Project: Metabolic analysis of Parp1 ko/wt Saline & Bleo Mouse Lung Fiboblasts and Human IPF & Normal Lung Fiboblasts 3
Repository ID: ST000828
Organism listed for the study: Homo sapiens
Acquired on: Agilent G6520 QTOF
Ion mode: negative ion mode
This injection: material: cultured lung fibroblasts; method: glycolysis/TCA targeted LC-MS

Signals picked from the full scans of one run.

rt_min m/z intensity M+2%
15.93 281.028 1.6e3 -
15.93 199.967 1.4e3 -
15.93 281.245 9.1e2 -
15.93 318.986 6.6e2 -
15.95 241.058 1.2e3 -
15.95 121.030 9.0e2 -
15.95 203.068 7.5e2 -
15.95 129.090 6.6e2 -
15.96 154.027 1.4e3 -
15.96 142.017 7.8e2 -
15.96 171.138 7.6e2 -
16.00 326.092 1.8e3 -
16.00 213.946 9.8e2 -
16.01 174.988 6.9e2 -
16.03 116.972 9.5e2 -
16.03 342.068 9.4e2 -
16.03 285.100 7.1e2 -
16.05 290.104 8.6e2 -
16.05 195.809 6.0e2 -
16.06 284.264 1.0e3 -
16.06 176.982 7.7e2 -
16.08 316.061 6.6e2 -
16.10 290.099 8.8e2 -
16.10 253.216 6.5e2 -
16.11 261.061 1.3e3 -
16.11 958.517 1.2e3 -
16.11 171.133 6.4e2 -
16.13 325.017 1.1e3 -
16.15 325.018 1.1e3 -
16.16 258.038 8.0e2 -
16.16 171.006 7.7e2 -
16.16 176.046 7.6e2 -
16.16 116.071 6.6e2 -
16.18 983.993 9.8e2 -
16.18 260.025 7.9e2 -
16.18 171.099 6.9e2 -
16.20 234.922 8.7e2 -
16.20 263.054 6.5e2 -
16.20 292.890 6.4e2 -
16.20 581.956 6.3e2 -
16.21 312.904 6.7e2 -
16.21 513.292 6.5e2 -
16.21 489.280 5.8e2 -
16.23 261.057 1.5e3 -
16.23 233.922 8.3e2 -
16.23 274.051 8.2e2 -
16.25 227.202 8.1e2 -
16.25 250.980 6.7e2 -
16.26 241.216 1.2e3 -
16.26 305.020 8.4e2 -
16.26 621.333 6.4e2 -
16.26 173.959 6.0e2 -
16.26 433.287 5.9e2 -
16.28 959.518 7.5e2 -
16.31 152.937 7.3e2 -
16.31 1007.989 5.8e2 -
16.33 285.100 7.3e2 -
16.33 958.509 6.1e2 -
16.33 299.006 5.8e2 -
16.35 116.971 1.0e3 -
16.35 121.034 7.0e2 -
16.36 194.903 7.7e2 -
16.36 209.933 6.7e2 -
16.40 442.108 8.8e2 -
16.41 1063.021 6.8e2 -
16.41 336.899 6.5e2 -
16.45 330.920 5.8e2 -
16.48 177.034 1.2e3 -
16.48 996.282 7.5e2 -
16.48 242.077 7.3e2 -
16.50 127.052 6.8e2 -
16.51 288.067 1.6e3 -
16.51 330.057 1.2e3 -
16.51 673.095 9.3e2 -
16.51 403.985 8.1e2 -
16.51 136.934 7.8e2 -
16.53 386.015 1.7e3 -
16.53 651.114 1.6e3 -
16.53 228.098 1.5e3 -
16.53 254.075 1.3e3 -
16.53 657.123 1.2e3 -
16.53 401.989 1.1e3 -
16.53 193.053 8.8e2 -
16.53 260.086 8.6e2 -
16.53 312.903 6.6e2 -
16.55 254.079 1.3e3 -
16.55 260.089 1.0e3 -
16.55 160.007 8.4e2 -
16.55 299.002 6.9e2 -
16.55 195.809 6.3e2 -
16.55 695.079 6.2e2 -
16.55 152.938 6.0e2 -
16.56 984.006 1.3e3 -
16.56 248.078 8.6e2 -
16.56 305.029 6.7e2 -
16.56 229.084 6.3e2 -
16.58 288.065 1.4e3 -
16.58 143.106 1.1e3 -
16.58 1005.969 8.8e2 -
16.58 388.010 7.5e2 -
